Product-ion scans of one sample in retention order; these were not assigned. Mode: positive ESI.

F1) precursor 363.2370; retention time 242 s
Dominant [above 70% of base peak] at m/z 217.1493; 183.1496; 143.1064.
Major [30-70%] at m/z 345.2257; 275.1142; 183.1047; 167.0685; 165.0845; 163.1104; 155.1087.

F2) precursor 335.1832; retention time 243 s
Dominant [above 70% of base peak] at m/z 335.1826.
Minor [10-30%] at m/z 333.1641; 121.0995.
Trace [below 10%] at m/z 333.2004; 318.2271; 197.1291; 149.0947; 131.0851; 99.0435; 89.0589.

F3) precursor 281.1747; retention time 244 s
Dominant [above 70% of base peak] at m/z 281.1719; 149.0242; 107.0448.
Major [30-70%] at m/z 263.1659; 149.1008; 140.0817; 127.1113; 124.0723; 93.0698; 81.0338.

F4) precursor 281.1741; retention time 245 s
Dominant [above 70% of base peak] at m/z 263.1654; 245.1552; 109.0653; 107.0501.
Major [30-70%] at m/z 221.1159; 167.1107; 159.1135; 149.0230; 131.0828; 127.1107.

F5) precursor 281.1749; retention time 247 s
Dominant [above 70% of base peak] at m/z 281.1710.
Major [30-70%] at m/z 263.1638; 127.1101.
Minor [10-30%] at m/z 245.1509; 206.0866; 177.0878; 155.1058; 149.0206; 107.0434; 99.0809.

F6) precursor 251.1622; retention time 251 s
Dominant [above 70% of base peak] at m/z 251.1628.
Trace [below 10%] at m/z 234.1517; 233.1485; 193.0888; 175.1092; 155.1084; 153.0929; 143.1053; 107.0855; 95.0465.

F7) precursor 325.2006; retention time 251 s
Dominant [above 70% of base peak] at m/z 325.1970.
Major [30-70%] at m/z 309.2103; 307.1895; 291.1955; 289.1757; 139.0733; 125.0974; 121.1016; 113.0594; 99.0426.

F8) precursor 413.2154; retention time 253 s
Dominant [above 70% of base peak] at m/z 413.2153.
Major [30-70%] at m/z 245.1360; 125.0975.
Minor [10-30%] at m/z 411.1568; 379.2449; 375.2419; 183.0994; 153.0883; 121.0998; 99.0429.

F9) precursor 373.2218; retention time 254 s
Dominant [above 70% of base peak] at m/z 355.2088; 125.0945.
Major [30-70%] at m/z 373.2218; 371.1710; 356.2110; 319.2259; 247.1633; 183.0999; 171.1034; 141.0914.

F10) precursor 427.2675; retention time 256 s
Dominant [above 70% of base peak] at m/z 427.2650; 225.1099.
Major [30-70%] at m/z 411.2356; 267.1562; 223.1311; 171.1023; 167.1063; 165.0936; 125.0937; 107.0862.

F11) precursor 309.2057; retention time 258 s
Dominant [above 70% of base peak] at m/z 309.2034.
Major [30-70%] at m/z 307.1902.
Minor [10-30%] at m/z 293.2092; 291.1945; 275.2005; 273.1835; 205.1212; 155.1053; 145.1003; 125.0949.

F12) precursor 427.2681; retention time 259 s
Dominant [above 70% of base peak] at m/z 427.2651; 425.2423; 205.1204; 109.0631; 107.0858; 105.0678.
Major [30-70%] at m/z 409.2162; 375.2474; 153.0879; 117.0910.

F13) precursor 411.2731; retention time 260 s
Dominant [above 70% of base peak] at m/z 411.2674; 409.2547; 143.1074; 125.0954.
Major [30-70%] at m/z 393.2609; 165.0877; 123.0784; 107.0857; 99.0448; 95.0845.

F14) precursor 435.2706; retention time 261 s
Dominant [above 70% of base peak] at m/z 435.2703.
Minor [10-30%] at m/z 433.2546; 417.2548; 401.2182; 245.1373.
Trace [below 10%] at m/z 433.2211; 418.2186; 263.0870; 227.1263; 171.1019.

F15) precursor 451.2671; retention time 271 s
Dominant [above 70% of base peak] at m/z 451.2646; 449.2507.
Minor [10-30%] at m/z 433.2534; 333.1662; 279.1570; 245.1370; 227.1268.
Trace [below 10%] at m/z 413.2507; 165.0899; 141.0928.

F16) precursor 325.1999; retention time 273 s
Dominant [above 70% of base peak] at m/z 325.1969; 323.1818; 307.1897; 291.1954; 209.1180; 99.0817.
Major [30-70%] at m/z 261.2047; 244.0867; 161.0931; 107.0455.

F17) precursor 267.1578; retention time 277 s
Dominant [above 70% of base peak] at m/z 267.1556.
Minor [10-30%] at m/z 121.1007; 109.0644.
Trace [below 10%] at m/z 249.1453; 209.1200; 188.0924; 172.0943; 147.1155; 114.0904; 109.0318.

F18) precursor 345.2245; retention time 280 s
Dominant [above 70% of base peak] at m/z 345.2253.
Minor [10-30%] at m/z 293.2084; 125.0981.
Trace [below 10%] at m/z 325.1817; 268.1485; 240.1396; 226.1367; 190.1429; 163.1118; 153.0957.

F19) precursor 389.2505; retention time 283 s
Dominant [above 70% of base peak] at m/z 389.2518.
Minor [10-30%] at m/z 387.2712.
Trace [below 10%] at m/z 373.2354; 355.2150; 277.1495; 233.1168; 229.1458; 173.1113; 149.0220; 121.1034.

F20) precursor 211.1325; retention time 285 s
Dominant [above 70% of base peak] at m/z 211.1311.
Minor [10-30%] at m/z 195.1029; 194.1250; 193.1243; 175.1477; 170.0662; 153.0941; 134.1060; 111.0425; 99.0436.

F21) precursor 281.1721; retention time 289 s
Dominant [above 70% of base peak] at m/z 281.1710.
Major [30-70%] at m/z 263.1646; 211.0743.
Minor [10-30%] at m/z 225.0907; 199.0758; 181.0883; 163.1512; 123.0787; 109.0626; 99.0429.

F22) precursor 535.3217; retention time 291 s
Dominant [above 70% of base peak] at m/z 535.3222.
Major [30-70%] at m/z 533.3063.
Minor [10-30%] at m/z 517.3120; 515.2830; 497.2731; 477.2747; 415.2343; 267.1548; 171.1008; 153.0918.

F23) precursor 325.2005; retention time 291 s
Dominant [above 70% of base peak] at m/z 325.1974; 167.1060.
Major [30-70%] at m/z 309.2090; 305.1743; 301.1456; 193.1201; 183.1201; 159.1185; 99.0456; 95.0504.

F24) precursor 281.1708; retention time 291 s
Dominant [above 70% of base peak] at m/z 281.1695.
Major [30-70%] at m/z 279.2329; 265.1418; 263.1577; 221.1546; 211.0743; 149.0227; 127.1095; 97.0650.
Minor [10-30%] at m/z 236.2066.

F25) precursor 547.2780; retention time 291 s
Dominant [above 70% of base peak] at m/z 547.2819; 227.1285.
Major [30-70%] at m/z 545.3139; 530.2637; 529.2604; 405.2291; 359.1666; 213.1102; 205.1208; 167.1034.

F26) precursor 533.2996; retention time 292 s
Dominant [above 70% of base peak] at m/z 533.3050.
Major [30-70%] at m/z 531.2923; 516.2979; 515.2856; 497.2705; 387.1997; 213.1117.
Minor [10-30%] at m/z 227.1292; 199.0975; 125.0948.

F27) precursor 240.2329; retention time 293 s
Dominant [above 70% of base peak] at m/z 240.2317.
Minor [10-30%] at m/z 221.1167; 206.1095; 179.1223; 153.0928; 150.1324; 139.9899; 109.0754.
Trace [below 10%] at m/z 169.0514; 165.1300.

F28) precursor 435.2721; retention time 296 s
Dominant [above 70% of base peak] at m/z 435.2717.
Minor [10-30%] at m/z 433.2546.
Trace [below 10%] at m/z 417.2583; 415.2267; 272.1939; 262.1808; 245.1371; 229.1429; 227.1261; 183.1012.

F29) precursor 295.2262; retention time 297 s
Dominant [above 70% of base peak] at m/z 277.2166; 259.2044; 177.1618.
Major [30-70%] at m/z 209.1172; 175.1514; 155.1066; 149.1267; 135.1165; 123.0763; 97.0630.

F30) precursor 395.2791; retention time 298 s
Dominant [above 70% of base peak] at m/z 377.2691; 359.2576; 125.0955.
Major [30-70%] at m/z 395.2759; 379.2455; 295.2245; 209.1192; 207.1383; 195.1231; 99.0455.

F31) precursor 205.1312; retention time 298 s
Dominant [above 70% of base peak] at m/z 205.1286.
Major [30-70%] at m/z 170.0586; 164.0946; 162.1092.
Minor [10-30%] at m/z 156.1136; 149.0257; 143.0978; 137.0978; 130.0901; 128.0528.

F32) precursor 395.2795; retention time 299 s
Dominant [above 70% of base peak] at m/z 393.2266; 377.2719; 209.1201; 109.1020.
Major [30-70%] at m/z 379.2500; 377.2272; 225.1473; 209.1533; 139.1133; 125.0936.

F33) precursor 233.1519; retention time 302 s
Dominant [above 70% of base peak] at m/z 233.1503.
Major [30-70%] at m/z 158.0771.
Minor [10-30%] at m/z 229.1051; 222.1268; 215.1389; 202.1276; 185.0974; 177.0907; 172.0948; 85.0664.

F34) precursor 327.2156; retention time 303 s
Dominant [above 70% of base peak] at m/z 291.1935; 289.1748.
Major [30-70%] at m/z 327.2126; 307.1913; 218.1094; 193.0902; 173.1366; 151.1150; 139.1139; 109.1021.

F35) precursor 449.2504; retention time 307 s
Dominant [above 70% of base peak] at m/z 449.2498.
Major [30-70%] at m/z 447.2931; 447.2397.
Minor [10-30%] at m/z 415.2439; 291.1526; 269.0869; 251.1237; 227.1277; 163.0717; 133.0636.

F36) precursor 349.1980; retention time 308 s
Dominant [above 70% of base peak] at m/z 349.2017.
Minor [10-30%] at m/z 347.1787; 347.1518; 333.2073; 333.1744; 291.2001; 201.1508; 195.1219; 139.1130; 119.0864.

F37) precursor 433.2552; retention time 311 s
Dominant [above 70% of base peak] at m/z 433.2552.
Minor [10-30%] at m/z 431.2477; 417.2654; 415.2482; 183.1012.
Trace [below 10%] at m/z 413.2557; 299.7121; 227.1287; 151.1096; 147.1209.

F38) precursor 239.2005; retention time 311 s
Dominant [above 70% of base peak] at m/z 211.2052; 178.1265; 119.0858.
Major [30-70%] at m/z 227.1233; 221.1872; 186.1021; 179.1852; 153.0954; 125.0938; 95.0864.

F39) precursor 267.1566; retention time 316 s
Dominant [above 70% of base peak] at m/z 267.1582.
Minor [10-30%] at m/z 249.1488; 238.2159; 231.1346; 226.1178; 172.1180; 154.1352; 151.1111; 139.1139; 119.0849.

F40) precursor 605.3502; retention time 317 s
Dominant [above 70% of base peak] at m/z 603.3531; 227.1278.
Major [30-70%] at m/z 603.3875; 587.3484; 585.3251; 569.3416; 397.2298; 387.2356; 245.1392; 171.1015.

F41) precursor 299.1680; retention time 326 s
Dominant [above 70% of base peak] at m/z 299.1721.
Major [30-70%] at m/z 91.0563.
Minor [10-30%] at m/z 281.2090; 281.1702; 279.2032; 263.2411; 261.2224; 241.1819; 173.0083; 95.0834.

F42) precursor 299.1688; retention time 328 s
Dominant [above 70% of base peak] at m/z 299.1708.
Major [30-70%] at m/z 279.2336; 127.1153; 99.0796; 97.0610; 85.1002.
Minor [10-30%] at m/z 281.2114; 199.0461; 145.1022; 113.0969.

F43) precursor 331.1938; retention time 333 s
Dominant [above 70% of base peak] at m/z 331.1939; 313.1849.
Minor [10-30%] at m/z 329.2244; 314.1822; 253.2122; 249.1881; 227.0862; 219.1029; 135.0823; 91.0527.

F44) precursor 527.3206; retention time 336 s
Dominant [above 70% of base peak] at m/z 527.3245.
Major [30-70%] at m/z 509.3133; 385.2177; 369.2274; 339.2150; 227.1270; 213.1140; 155.1081; 141.0921; 125.0971.

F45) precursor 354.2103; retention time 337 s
Dominant [above 70% of base peak] at m/z 331.1939; 313.1824.
Minor [10-30%] at m/z 332.2003; 314.1886; 91.0541.
Trace [below 10%] at m/z 337.2669; 337.2376; 185.0255; 171.0108; 159.0111.

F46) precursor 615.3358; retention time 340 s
Dominant [above 70% of base peak] at m/z 597.3253; 579.3133; 429.2348; 409.2226; 227.1267.
Major [30-70%] at m/z 613.3443; 598.3247; 423.2341; 171.1009; 117.0915.

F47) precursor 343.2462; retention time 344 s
Dominant [above 70% of base peak] at m/z 343.2448.
Major [30-70%] at m/z 327.1980; 251.1995; 240.2310; 205.1230; 137.0982; 125.0955.
Minor [10-30%] at m/z 325.1977; 173.1138; 97.1021.

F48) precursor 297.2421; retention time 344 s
Dominant [above 70% of base peak] at m/z 297.2400; 279.2292.
Major [30-70%] at m/z 281.2473; 280.2389; 277.2128; 261.1844; 155.1075; 137.1302; 105.0706; 97.1011.

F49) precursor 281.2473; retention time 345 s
Dominant [above 70% of base peak] at m/z 281.2450; 263.2324; 175.1512.
Major [30-70%] at m/z 245.2298; 234.1819; 165.1300; 165.0916; 148.1208; 99.0414; 97.0991.

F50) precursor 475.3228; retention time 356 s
Dominant [above 70% of base peak] at m/z 475.3224.
Trace [below 10%] at m/z 473.3308; 473.2697; 459.3282; 457.2809; 455.3557; 223.1338; 157.0836; 111.0793; 109.1028.

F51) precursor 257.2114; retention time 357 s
Dominant [above 70% of base peak] at m/z 257.2089; 239.1995.
Major [30-70%] at m/z 238.2196; 221.1897; 203.1772; 161.1335; 149.1302; 125.0915; 123.1131; 107.0476.

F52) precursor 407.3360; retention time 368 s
Dominant [above 70% of base peak] at m/z 371.2664; 151.1120; 109.1000.
Major [30-70%] at m/z 407.3363; 405.2558; 405.1870; 391.2825; 239.1493; 99.0435; 80.0579.

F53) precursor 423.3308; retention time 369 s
Dominant [above 70% of base peak] at m/z 133.0884.
Major [30-70%] at m/z 423.3315; 414.8181; 283.1738; 198.9922; 180.9809; 125.0948; 89.0584; 87.0416.
Minor [10-30%] at m/z 113.1339.

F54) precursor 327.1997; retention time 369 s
Dominant [above 70% of base peak] at m/z 327.2029.
Major [30-70%] at m/z 307.2663; 251.0717; 223.0794; 185.0254; 113.0980.
Minor [10-30%] at m/z 308.2214; 280.1024; 199.0439; 171.0088.

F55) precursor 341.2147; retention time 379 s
Dominant [above 70% of base peak] at m/z 341.2147.
Major [30-70%] at m/z 323.2619; 171.0114; 151.1117; 91.0551; 85.1031.
Minor [10-30%] at m/z 322.2365; 313.1761; 240.2354; 107.0847.

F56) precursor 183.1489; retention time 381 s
Dominant [above 70% of base peak] at m/z 156.1366.
Major [30-70%] at m/z 183.1509.
Minor [10-30%] at m/z 157.1490; 137.0953; 128.1203; 124.0930; 113.1000; 109.0708; 105.0299; 99.0454.

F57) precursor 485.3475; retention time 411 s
Dominant [above 70% of base peak] at m/z 359.2036; 177.1077.
Major [30-70%] at m/z 483.3576; 465.2978; 360.2040; 187.1461; 165.0926; 121.0667; 119.0828; 109.1019.

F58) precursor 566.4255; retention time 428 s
Dominant [above 70% of base peak] at m/z 215.1280.
Major [30-70%] at m/z 566.4241.
Minor [10-30%] at m/z 564.3522; 563.3526; 391.2309; 259.1509; 239.1495; 216.1302; 199.1319; 197.1175.

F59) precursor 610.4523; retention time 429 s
Dominant [above 70% of base peak] at m/z 610.4493; 215.1280.
Minor [10-30%] at m/z 435.2589; 427.3635; 216.1294; 199.1356; 177.1144; 137.1338; 133.0848; 101.0630.

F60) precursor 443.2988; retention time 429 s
Dominant [above 70% of base peak] at m/z 443.2971.
Trace [below 10%] at m/z 441.3274; 427.3539; 425.3431; 423.3234; 347.3135; 199.1118; 189.1656; 171.1035; 131.0828.

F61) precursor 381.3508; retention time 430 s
Dominant [above 70% of base peak] at m/z 381.3502.
Minor [10-30%] at m/z 379.2378; 362.3037; 255.2124; 185.1328; 159.1181; 145.0995; 107.0743; 97.1027; 95.0879.

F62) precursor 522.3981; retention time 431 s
Dominant [above 70% of base peak] at m/z 215.1276.
Major [30-70%] at m/z 347.2071.
Minor [10-30%] at m/z 522.4003; 505.3737; 348.2114; 259.1551; 216.1299; 199.1339; 197.1154.
Trace [below 10%] at m/z 135.1194.

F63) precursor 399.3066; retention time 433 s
Dominant [above 70% of base peak] at m/z 399.3041.
Minor [10-30%] at m/z 397.2876; 199.0714.
Trace [below 10%] at m/z 397.3394; 382.2958; 199.0080; 159.1129; 155.0844; 105.0692; 97.1003.

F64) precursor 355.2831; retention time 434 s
Dominant [above 70% of base peak] at m/z 355.2809.
Minor [10-30%] at m/z 353.3157; 331.3010; 263.2341; 100.0763.
Trace [below 10%] at m/z 335.2921; 281.2585; 209.0742; 203.1786; 127.0806.

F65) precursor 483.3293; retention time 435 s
Dominant [above 70% of base peak] at m/z 483.3295.
Trace [below 10%] at m/z 469.3260; 466.3777; 465.3775; 440.3307; 423.3289; 286.2180; 177.1073; 121.0995; 95.0496.

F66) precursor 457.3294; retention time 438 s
Dominant [above 70% of base peak] at m/z 457.3233.
Major [30-70%] at m/z 147.1140.
Minor [10-30%] at m/z 455.3326; 442.3396; 439.3213; 369.3135; 352.3553; 179.1785; 161.1320; 95.0865.

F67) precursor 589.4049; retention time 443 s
Dominant [above 70% of base peak] at m/z 409.3466.
Major [30-70%] at m/z 589.3979; 410.3467.
Minor [10-30%] at m/z 587.3969; 586.3944; 427.3587.
Trace [below 10%] at m/z 569.4255; 428.3567; 179.1467; 159.1535.

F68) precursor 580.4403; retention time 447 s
Dominant [above 70% of base peak] at m/z 501.3748.
Major [30-70%] at m/z 502.3778; 215.1270.
Minor [10-30%] at m/z 580.4440; 391.2354.
Trace [below 10%] at m/z 503.3811; 497.4245; 259.1520; 199.1404; 197.1186.

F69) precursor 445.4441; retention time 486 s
Dominant [above 70% of base peak] at m/z 445.4448.
Major [30-70%] at m/z 443.4063; 427.4298; 409.4114.
Minor [10-30%] at m/z 428.4312; 287.2519; 233.1938; 175.1409; 163.1378; 111.1372.

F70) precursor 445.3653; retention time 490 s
Dominant [above 70% of base peak] at m/z 445.3621; 443.3311.
Major [30-70%] at m/z 429.3638; 427.3610; 426.3581; 241.1603; 237.1605; 231.1374; 137.1325; 105.0698.

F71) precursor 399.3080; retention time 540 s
Dominant [above 70% of base peak] at m/z 399.3082.
Trace [below 10%] at m/z 397.3811; 397.2845; 375.2236; 299.1594; 279.1853; 198.1313; 181.0439; 172.0966; 101.0944.

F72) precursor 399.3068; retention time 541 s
Dominant [above 70% of base peak] at m/z 399.3088.
Trace [below 10%] at m/z 397.3499; 397.3210; 243.2088; 173.1393; 172.0972; 150.1311; 117.0688; 115.0428; 95.0872.

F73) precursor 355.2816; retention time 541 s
Dominant [above 70% of base peak] at m/z 355.2807.
Trace [below 10%] at m/z 317.3164; 287.0358; 284.2897; 272.2532; 250.2628; 231.1287; 165.0970; 143.0907; 125.1294.

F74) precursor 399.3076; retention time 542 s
Dominant [above 70% of base peak] at m/z 399.3087.
Trace [below 10%] at m/z 397.3429; 397.2919; 380.3395; 311.3003; 299.1581; 297.2977; 284.2572; 153.0930; 105.0720.

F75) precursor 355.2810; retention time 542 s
Dominant [above 70% of base peak] at m/z 355.2816.
Trace [below 10%] at m/z 353.1999; 353.1460; 339.3485; 330.1536; 290.0650; 285.2991; 231.0592; 198.1901; 164.0768.

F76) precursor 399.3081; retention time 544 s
Dominant [above 70% of base peak] at m/z 399.3085.
Trace [below 10%] at m/z 397.2850; 378.7518; 296.2924; 282.2198; 197.0611; 177.1623; 173.1474; 143.0076; 125.1318.

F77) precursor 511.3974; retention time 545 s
Dominant [above 70% of base peak] at m/z 511.3983.
Minor [10-30%] at m/z 508.5815.
Trace [below 10%] at m/z 509.8572; 509.5780; 509.4176; 509.3444; 508.5406; 343.2476; 267.1525; 151.0754.

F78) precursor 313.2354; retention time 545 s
Dominant [above 70% of base peak] at m/z 313.2352.
Trace [below 10%] at m/z 297.2397; 278.2397; 272.0764; 251.2107; 227.1117; 213.1211; 181.0868; 177.0486; 151.0852.

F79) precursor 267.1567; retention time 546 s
Dominant [above 70% of base peak] at m/z 267.1576.
Minor [10-30%] at m/z 186.1131; 172.0990.
Trace [below 10%] at m/z 251.1488; 249.1886; 209.1002; 208.1018; 203.1465; 194.0752; 87.0459.

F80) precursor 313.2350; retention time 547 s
Dominant [above 70% of base peak] at m/z 313.2346.
Trace [below 10%] at m/z 311.2986; 254.1273; 253.0920; 219.1680; 199.0980; 194.1140; 128.0777; 105.0741; 95.0660.

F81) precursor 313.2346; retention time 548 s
Dominant [above 70% of base peak] at m/z 313.2355.
Trace [below 10%] at m/z 311.2040; 302.1816; 294.2071; 279.2185; 271.0998; 170.1001; 135.1148; 106.0770; 99.0455.

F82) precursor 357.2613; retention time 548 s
Dominant [above 70% of base peak] at m/z 357.2614.
Major [30-70%] at m/z 355.2802.
Trace [below 10%] at m/z 340.2170; 277.2488; 187.1506; 179.1736; 153.0906; 129.0943; 121.0995; 105.0740.

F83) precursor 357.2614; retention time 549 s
Dominant [above 70% of base peak] at m/z 357.2622.
Major [30-70%] at m/z 355.2815.
Trace [below 10%] at m/z 355.3327; 355.2263; 315.1637; 296.1917; 211.0857; 189.0921; 183.1337; 123.0831.

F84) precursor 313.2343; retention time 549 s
Dominant [above 70% of base peak] at m/z 313.2355.
Trace [below 10%] at m/z 311.1111; 277.2159; 268.1848; 229.1294; 221.1148; 218.1920; 187.0963; 147.1115; 145.0642.

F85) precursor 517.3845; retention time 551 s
Dominant [above 70% of base peak] at m/z 517.3849.
Major [30-70%] at m/z 233.1153.
Minor [10-30%] at m/z 515.3640; 515.2927; 514.4189; 235.1298; 234.1197.
Trace [below 10%] at m/z 483.4377; 236.1324; 137.1072.

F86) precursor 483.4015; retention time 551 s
Dominant [above 70% of base peak] at m/z 483.4030.
Minor [10-30%] at m/z 301.2137.
Trace [below 10%] at m/z 481.2652; 441.2990; 381.1675; 351.2061; 254.1015; 253.1142; 205.0893; 86.1001.

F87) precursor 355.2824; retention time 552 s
Dominant [above 70% of base peak] at m/z 355.2817.
Trace [below 10%] at m/z 353.2320; 353.1647; 338.3396; 291.0682; 274.1921; 261.1151; 136.0941; 107.9629; 101.0679.

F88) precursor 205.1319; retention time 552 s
Dominant [above 70% of base peak] at m/z 205.1328.
Major [30-70%] at m/z 178.1214.
Minor [10-30%] at m/z 190.1953; 190.0966; 187.0962; 178.1427; 172.0712; 146.0596; 121.0995; 101.0581.

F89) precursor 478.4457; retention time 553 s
Dominant [above 70% of base peak] at m/z 478.4422.
Major [30-70%] at m/z 461.4152; 381.1712; 335.2807; 301.2146; 133.0854.
Minor [10-30%] at m/z 476.4066; 279.2288; 195.1199; 151.0962.

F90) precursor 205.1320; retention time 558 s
Dominant [above 70% of base peak] at m/z 205.1319.
Minor [10-30%] at m/z 196.1302; 186.1241; 178.1179; 163.9089; 130.0857; 122.0817; 101.0586; 89.0469; 88.0461.

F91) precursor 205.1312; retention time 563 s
Dominant [above 70% of base peak] at m/z 205.1320.
Major [30-70%] at m/z 178.1202; 101.0599; 93.0723.
Minor [10-30%] at m/z 188.1229; 187.0948; 166.0897; 162.1068; 147.0849; 127.0516.

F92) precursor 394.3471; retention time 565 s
Dominant [above 70% of base peak] at m/z 394.3459.
Minor [10-30%] at m/z 378.3251; 322.2509; 268.1808; 133.0911.
Trace [below 10%] at m/z 379.3063; 377.2212; 375.0736; 186.1104; 106.0668.

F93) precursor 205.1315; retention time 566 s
Dominant [above 70% of base peak] at m/z 205.1313.
Minor [10-30%] at m/z 188.0844; 187.1026; 178.1275; 165.1253; 161.0758; 130.0835; 125.0696; 101.0570; 79.0579.

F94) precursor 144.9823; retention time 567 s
Dominant [above 70% of base peak] at m/z 144.9813; 121.9664.
Minor [10-30%] at m/z 132.9698; 131.9596; 123.9604; 103.9553.
Trace [below 10%] at m/z 132.9538; 132.0110; 130.9670; 99.0594.

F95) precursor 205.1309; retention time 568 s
Dominant [above 70% of base peak] at m/z 205.1313; 178.1197.
Major [30-70%] at m/z 179.1232; 163.1027; 144.1033; 101.0595; 90.9764; 87.0454.
Minor [10-30%] at m/z 187.1018; 162.1195.

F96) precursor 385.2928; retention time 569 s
Dominant [above 70% of base peak] at m/z 385.2921.
Minor [10-30%] at m/z 383.3141; 338.3353; 218.0866.
Trace [below 10%] at m/z 380.1618; 376.2107; 300.1225; 173.1318; 162.9941; 135.0434.

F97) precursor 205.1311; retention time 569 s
Dominant [above 70% of base peak] at m/z 205.1321.
Minor [10-30%] at m/z 186.1052; 181.9789; 178.1279; 177.1386; 141.0885; 130.0847; 123.0833; 106.0895; 101.0601.

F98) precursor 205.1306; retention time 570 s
Dominant [above 70% of base peak] at m/z 205.1339.
Minor [10-30%] at m/z 179.1286; 162.0942; 160.0782; 146.0573; 144.1081; 137.9676; 131.0899; 130.0835; 125.0718.

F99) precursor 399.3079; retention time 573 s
Dominant [above 70% of base peak] at m/z 399.3088.
Trace [below 10%] at m/z 397.3216; 397.2899; 299.1756; 275.2695; 176.1528; 133.0820; 102.0656; 95.0853; 83.0868.

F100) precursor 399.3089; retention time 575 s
Dominant [above 70% of base peak] at m/z 399.3098.
Trace [below 10%] at m/z 397.3774; 397.3232; 397.2955; 333.1808; 299.2484; 278.2598; 199.0707; 172.1345; 94.0724.

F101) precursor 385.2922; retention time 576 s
Dominant [above 70% of base peak] at m/z 385.2927.
Minor [10-30%] at m/z 383.4598; 383.3178.
Trace [below 10%] at m/z 338.9463; 268.1167; 223.1684; 217.1628; 185.1383; 123.9073; 113.0959.

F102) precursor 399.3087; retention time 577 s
Dominant [above 70% of base peak] at m/z 399.3093.
Trace [below 10%] at m/z 397.4045; 397.3290; 345.3116; 280.1634; 264.1343; 239.1416; 172.0996; 90.9803; 89.0620.

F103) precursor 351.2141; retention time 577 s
Dominant [above 70% of base peak] at m/z 351.2159.
Minor [10-30%] at m/z 349.2005; 335.2778; 333.3008.
Trace [below 10%] at m/z 333.2018; 249.1482; 228.2128; 217.0940; 201.1232; 196.1416.

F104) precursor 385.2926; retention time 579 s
Dominant [above 70% of base peak] at m/z 385.2925.
Minor [10-30%] at m/z 383.3350.
Trace [below 10%] at m/z 383.1876; 367.2725; 352.1388; 342.1750; 338.3309; 323.1909; 202.1536; 151.1123.

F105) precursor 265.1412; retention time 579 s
Dominant [above 70% of base peak] at m/z 265.1415.
Minor [10-30%] at m/z 249.1465.
Trace [below 10%] at m/z 248.1169; 201.1570; 167.0676; 163.0898; 139.1085; 118.9718; 105.0682; 98.9864.

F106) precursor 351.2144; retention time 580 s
Dominant [above 70% of base peak] at m/z 351.2144.
Minor [10-30%] at m/z 349.1917; 335.2807.
Trace [below 10%] at m/z 349.1522; 336.2909; 333.3000; 333.2061; 247.9760; 229.1478; 195.1214.

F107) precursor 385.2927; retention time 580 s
Dominant [above 70% of base peak] at m/z 385.2931.
Trace [below 10%] at m/z 383.3244; 383.2822; 317.0126; 241.1365; 213.1184; 211.0802; 157.1041; 123.0811; 121.1019.

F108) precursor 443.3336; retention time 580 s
Dominant [above 70% of base peak] at m/z 443.3340.
Trace [below 10%] at m/z 441.3604; 441.3247; 424.3762; 319.1648; 255.0983; 220.2144; 202.1168; 167.0881; 147.0490.

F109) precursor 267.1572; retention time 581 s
Dominant [above 70% of base peak] at m/z 267.1580.
Major [30-70%] at m/z 186.1130.
Minor [10-30%] at m/z 249.1491; 172.0959.
Trace [below 10%] at m/z 250.1592; 213.1355; 173.0994; 111.0837; 101.0586; 87.0397.

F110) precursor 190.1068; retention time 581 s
Dominant [above 70% of base peak] at m/z 190.1091.
Major [30-70%] at m/z 130.0933; 87.0433.
Minor [10-30%] at m/z 173.0714; 172.0842; 161.0757; 150.1093; 88.0442; 87.9901.
Trace [below 10%] at m/z 131.0829.

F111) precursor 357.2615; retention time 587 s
Dominant [above 70% of base peak] at m/z 357.2603.
Major [30-70%] at m/z 355.2818.
Trace [below 10%] at m/z 355.3350; 323.2654; 323.1796; 224.0928; 220.1728; 125.1295; 124.0489; 107.9650.

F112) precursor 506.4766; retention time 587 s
Dominant [above 70% of base peak] at m/z 506.4751.
Major [30-70%] at m/z 489.4460; 409.2006; 329.2435.
Minor [10-30%] at m/z 349.2959; 335.2786; 307.2638; 195.1229; 142.9377; 133.0895.

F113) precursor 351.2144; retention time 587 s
Dominant [above 70% of base peak] at m/z 351.2141.
Minor [10-30%] at m/z 349.2004; 333.3007; 227.2105; 133.0851.
Trace [below 10%] at m/z 349.2473; 334.3209; 334.1755; 154.0194; 135.0017.

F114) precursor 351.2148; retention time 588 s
Dominant [above 70% of base peak] at m/z 351.2165.
Major [30-70%] at m/z 349.1971.
Minor [10-30%] at m/z 333.2985; 151.0986; 133.0850.
Trace [below 10%] at m/z 335.2826; 215.0716; 177.1229; 107.0747; 86.0671.

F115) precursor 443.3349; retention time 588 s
Dominant [above 70% of base peak] at m/z 443.3371.
Trace [below 10%] at m/z 441.3207; 425.3025; 402.2862; 301.1948; 240.0727; 215.1432; 172.0950; 141.1665; 101.0941.

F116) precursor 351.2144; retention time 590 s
Dominant [above 70% of base peak] at m/z 351.2147.
Major [30-70%] at m/z 349.1939.
Minor [10-30%] at m/z 335.2823; 333.2960; 333.2099; 213.1098.
Trace [below 10%] at m/z 334.2161; 312.3155; 191.0686; 151.0961.

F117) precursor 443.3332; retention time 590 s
Dominant [above 70% of base peak] at m/z 443.3332.
Minor [10-30%] at m/z 254.0992.
Trace [below 10%] at m/z 441.3545; 441.3217; 441.2542; 403.2038; 306.8936; 261.2538; 172.1015; 158.9635.

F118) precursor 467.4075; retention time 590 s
Dominant [above 70% of base peak] at m/z 467.4086.
Trace [below 10%] at m/z 465.3938; 401.2382; 287.1796; 249.1483; 198.0367; 196.9694; 190.1080; 169.2046; 158.9660.

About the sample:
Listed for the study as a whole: Homo sapiens, environmental samples
Mass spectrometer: maXis
Preparation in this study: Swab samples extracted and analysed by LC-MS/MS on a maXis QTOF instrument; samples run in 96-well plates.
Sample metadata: material: house wall surface
Data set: Amazon skin and environmental samples
Keywords: Amazon, skin, environment
MassIVE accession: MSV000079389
